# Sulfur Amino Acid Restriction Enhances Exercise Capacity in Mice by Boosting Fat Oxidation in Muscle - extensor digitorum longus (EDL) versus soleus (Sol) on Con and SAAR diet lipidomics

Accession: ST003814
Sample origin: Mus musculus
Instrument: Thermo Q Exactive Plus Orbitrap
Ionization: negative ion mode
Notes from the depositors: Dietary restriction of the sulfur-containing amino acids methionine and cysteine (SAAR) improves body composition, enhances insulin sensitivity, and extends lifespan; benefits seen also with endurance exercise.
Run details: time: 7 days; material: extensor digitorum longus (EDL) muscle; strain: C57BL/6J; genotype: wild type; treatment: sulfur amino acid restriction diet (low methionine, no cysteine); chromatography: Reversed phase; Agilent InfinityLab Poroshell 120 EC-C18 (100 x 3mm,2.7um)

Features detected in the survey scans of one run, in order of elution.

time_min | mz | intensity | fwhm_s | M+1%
9.76 | 298.046 | 6.1e4 | 9 | -
9.76 | 669.172 | 3.6e4 | 9 | -
9.76 | 670.174 | 2.8e4 | 7 | -
9.76 | 379.247 | 2.3e4 | 12 | -
9.76 | 689.138 | 2.3e4 | 10 | -
9.76 | 527.256 | 1.9e4 | 75 | -
9.76 | 280.958 | 1.5e4 | 87 | -
9.76 | 329.124 | 1.4e4 | 16 | -
9.76 | 723.663 | 1.2e4 | 12 | -
9.76 | 443.228 | 1.1e4 | 16 | -
9.78 | 655.160 | 8.2e4 | 10 | 59
9.78 | 224.028 | 5.0e4 | 12 | -
9.78 | 225.025 | 4.7e4 | 9 | -
9.78 | 351.291 | 3.4e4 | 20 | -
9.78 | 240.059 | 2.7e4 | 7 | -
9.78 | 631.506 | 2.3e4 | 7 | -
9.78 | 391.208 | 1.8e4 | 7 | -
9.78 | 220.873 | 1.7e4 | 13 | -
9.78 | 289.130 | 1.6e4 | 81 | -
9.78 | 374.222 | 1.6e4 | 76 | -
9.78 | 275.150 | 1.5e4 | 87 | -
9.81 | 309.205 | 1.0e5 | 10 | -
9.81 | 464.315 | 7.7e4 | 10 | -
9.81 | 333.229 | 5.7e4 | 10 | -
9.81 | 737.640 | 5.4e4 | 13 | 50
9.81 | 740.617 | 4.0e4 | 10 | 60
9.81 | 713.598 | 3.3e4 | 13 | 59
9.81 | 229.072 | 1.4e4 | 29 | -
9.83 | 202.904 | 2.8e4 | 157 | -
9.83 | 206.906 | 1.8e4 | 98 | -
9.83 | 865.580 | 1.8e4 | 81 | -
9.83 | 289.033 | 1.7e4 | 20 | -
9.83 | 239.165 | 1.5e4 | 25 | -
9.83 | 385.187 | 1.5e4 | 13 | -
9.83 | 355.176 | 1.4e4 | 16 | -
9.83 | 299.250 | 1.3e4 | 7 | -
9.83 | 323.150 | 1.2e4 | 10 | -
9.85 | 299.027 | 2.8e4 | 22 | -
9.85 | 201.905 | 2.7e4 | 145 | -
9.85 | 720.591 | 1.8e4 | 55 | -
9.88 | 597.401 | 6.4e4 | 20 | 39
9.88 | 857.570 | 4.5e4 | 13 | -
9.88 | 858.572 | 4.0e4 | 10 | -
9.88 | 415.306 | 3.8e4 | 20 | -
9.88 | 584.079 | 3.2e4 | 6 | -
9.88 | 675.990 | 1.8e4 | 94 | -
9.88 | 383.168 | 1.8e4 | 103 | -
9.88 | 521.083 | 1.7e4 | 7 | -
9.88 | 350.125 | 1.3e4 | 12 | -
9.90 | 398.195 | 4.3e4 | 9 | 37
9.90 | 201.150 | 1.5e4 | 13 | -
9.90 | 241.072 | 1.5e4 | 52 | -
9.90 | 255.363 | 1.2e4 | 32 | -
9.93 | 325.217 | 5.9e4 | 23 | -
9.93 | 245.895 | 1.6e4 | 19 | -
9.95 | 843.593 | 2.9e4 | 62 | -
9.95 | 453.205 | 2.2e4 | 129 | -
9.95 | 313.130 | 2.1e4 | 46 | -
9.95 | 301.049 | 1.8e4 | 6 | -
9.95 | 293.212 | 1.8e4 | 12 | -
9.95 | 295.119 | 1.6e4 | 16 | -
9.97 | 383.317 | 4.4e4 | 11 | -
9.97 | 431.337 | 3.3e4 | 57 | -
9.97 | 291.160 | 2.1e4 | 14 | -
9.97 | 485.348 | 2.1e4 | 16 | -
10.00 | 740.301 | 9.1e4 | 10 | -
10.00 | 991.810 | 5.8e4 | 8 | -
10.00 | 755.652 | 5.3e4 | 11 | -
10.00 | 842.475 | 4.7e4 | 6 | -
10.00 | 265.217 | 1.5e4 | 13 | -
10.02 | 769.667 | 1.0e5 | 8 | 49
10.02 | 739.018 | 9.0e4 | 8 | -
10.02 | 992.814 | 5.9e4 | 7 | -
10.02 | 715.004 | 5.6e4 | 8 | -
10.02 | 405.265 | 5.2e4 | 10 | -
10.04 | 945.790 | 9.9e4 | 8 | 84
10.04 | 793.586 | 7.2e4 | 14 | -
10.04 | 783.556 | 5.7e4 | 13 | -
10.04 | 861.451 | 5.1e4 | 14 | -
10.04 | 845.662 | 3.1e4 | 17 | -
10.04 | 343.140 | 2.2e4 | 8 | -
10.07 | 788.619 | 1.1e5 | 13 | -
10.07 | 993.789 | 9.4e4 | 14 | 58
10.07 | 829.630 | 8.8e4 | 13 | 70
10.07 | 802.635 | 8.2e4 | 17 | -
10.07 | 824.622 | 7.8e4 | 6 | -
10.07 | 469.029 | 7.4e4 | 181 | -
10.07 | 315.181 | 6.7e4 | 15 | -
10.07 | 804.616 | 6.6e4 | 7 | -
10.07 | 977.795 | 5.1e4 | 13 | -
10.07 | 814.636 | 3.6e4 | 10 | -
10.07 | 221.082 | 2.0e4 | 54 | -
10.09 | 817.628 | 1.0e5 | 11 | -
10.09 | 305.023 | 9.9e4 | 180 | -
10.09 | 955.843 | 9.6e4 | 11 | 36
10.09 | 844.604 | 8.7e4 | 11 | 78
10.09 | 795.585 | 8.7e4 | 15 | 71
10.09 | 865.631 | 8.3e4 | 13 | -
10.09 | 793.540 | 7.6e4 | 13 | 60
10.09 | 979.774 | 6.4e4 | 13 | -
10.09 | 822.644 | 6.0e4 | 6 | -
10.09 | 829.667 | 6.0e4 | 10 | -
10.09 | 820.557 | 5.8e4 | 14 | -
10.09 | 255.160 | 5.5e4 | 13 | -
10.09 | 871.486 | 2.7e4 | 14 | -
10.09 | 681.979 | 2.4e4 | 18 | -
10.11 | 862.442 | 1.1e5 | 15 | 68
10.11 | 831.644 | 8.6e4 | 11 | 32
10.11 | 834.602 | 8.3e4 | 14 | 81
10.11 | 941.828 | 8.2e4 | 6 | -
10.11 | 803.651 | 7.7e4 | 10 | -
10.11 | 875.484 | 7.4e4 | 14 | 74
10.11 | 953.827 | 7.0e4 | 13 | -
10.11 | 477.213 | 6.7e4 | 184 | -
10.11 | 817.666 | 6.2e4 | 10 | -
10.11 | 738.214 | 6.0e4 | 13 | -
10.11 | 483.133 | 5.3e4 | 4 | -
10.11 | 983.873 | 3.0e4 | 8 | -
10.11 | 441.251 | 2.2e4 | 10 | -
10.11 | 468.282 | 2.0e4 | 17 | -
10.11 | 455.166 | 2.0e4 | 160 | -
10.14 | 823.621 | 1.1e5 | 13 | -
10.14 | 819.583 | 8.3e4 | 11 | -
10.14 | 736.933 | 6.9e4 | 13 | -
10.14 | 903.593 | 5.2e4 | 10 | -
10.14 | 794.590 | 4.9e4 | 11 | -
10.14 | 381.337 | 2.2e4 | 27 | -
10.16 | 860.447 | 1.0e5 | 15 | -
10.16 | 803.618 | 9.9e4 | 7 | -
10.16 | 967.763 | 9.9e4 | 13 | -
10.16 | 735.938 | 8.7e4 | 13 | -
10.16 | 954.832 | 7.9e4 | 11 | -
10.16 | 773.604 | 6.0e4 | 11 | -
10.16 | 818.631 | 4.3e4 | 13 | -
10.16 | 610.409 | 4.0e4 | 6 | -
10.16 | 299.223 | 1.9e4 | 40 | -
10.18 | 335.221 | 8.8e4 | 11 | -
10.18 | 835.504 | 8.4e4 | 21 | 75
10.18 | 822.602 | 8.0e4 | 13 | -
10.18 | 781.528 | 4.2e4 | 15 | -
10.18 | 201.077 | 4.2e4 | 113 | -
10.18 | 641.427 | 3.8e4 | 13 | -
10.18 | 858.776 | 2.2e4 | 14 | -
10.21 | 818.542 | 5.5e4 | 15 | -
10.21 | 874.484 | 5.4e4 | 20 | -
10.21 | 851.501 | 4.9e4 | 7 | 61
10.21 | 339.290 | 4.4e4 | 8 | -
10.21 | 866.632 | 3.3e4 | 13 | -
10.23 | 800.532 | 4.4e4 | 14 | -
10.23 | 437.209 | 3.5e4 | 288 | -
10.25 | 799.528 | 4.5e4 | 14 | -
10.25 | 337.205 | 2.8e4 | 41 | -
10.25 | 270.252 | 2.5e4 | 41 | -
10.28 | 273.063 | 3.6e4 | 18 | -
10.28 | 269.176 | 3.1e4 | 19 | -
10.28 | 331.176 | 2.5e4 | 10 | -
10.28 | 215.010 | 2.4e4 | 74 | -
10.28 | 264.160 | 2.4e4 | 29 | -
10.28 | 289.129 | 2.2e4 | 10 | -
10.28 | 286.210 | 2.0e4 | 8 | -
10.28 | 597.401 | 2.0e4 | 11 | -
10.28 | 353.216 | 1.8e4 | 27 | -
10.28 | 341.206 | 1.6e4 | 13 | -
10.30 | 453.395 | 6.5e4 | 10 | 32
10.30 | 740.618 | 5.1e4 | 9 | 74
10.30 | 362.982 | 3.9e4 | 188 | -
10.30 | 267.197 | 2.7e4 | 109 | -
10.30 | 341.966 | 2.4e4 | 215 | -
10.30 | 257.212 | 2.0e4 | 36 | -
10.32 | 776.581 | 5.6e4 | 13 | 69
10.32 | 219.175 | 5.4e4 | 78 | -
10.32 | 749.561 | 5.0e4 | 11 | 77
10.32 | 271.155 | 2.2e4 | 34 | -
10.32 | 310.177 | 2.0e4 | 26 | -
10.32 | 229.181 | 1.9e4 | 11 | -
10.32 | 235.170 | 1.8e4 | 21 | -
10.32 | 355.176 | 1.7e4 | 19 | -
10.32 | 224.827 | 1.5e4 | 10 | -
10.35 | 386.328 | 5.0e4 | 9 | -
10.35 | 323.221 | 4.5e4 | 10 | -
10.35 | 371.207 | 2.3e4 | 17 | -
10.35 | 901.647 | 2.1e4 | 7 | -
10.35 | 231.124 | 2.0e4 | 129 | -
10.35 | 650.949 | 2.0e4 | 20 | -
10.35 | 719.344 | 1.9e4 | 13 | -
10.35 | 463.234 | 1.8e4 | 20 | -
10.35 | 863.066 | 1.8e4 | 36 | -
10.37 | 327.254 | 4.7e4 | 26 | -
10.37 | 415.234 | 2.4e4 | 33 | -
10.37 | 756.651 | 1.8e4 | 10 | -
10.37 | 223.098 | 1.6e4 | 14 | -
10.37 | 313.174 | 1.1e4 | 6 | -
10.40 | 489.344 | 7.7e4 | 16 | -
10.40 | 857.570 | 5.9e4 | 7 | 65
10.40 | 706.958 | 3.7e4 | 40 | -
10.40 | 493.426 | 2.9e4 | 11 | -
10.40 | 397.332 | 2.3e4 | 14 | -
10.40 | 383.168 | 2.0e4 | 30 | -
10.40 | 237.113 | 1.7e4 | 13 | -
10.42 | 551.338 | 7.8e4 | 14 | 44
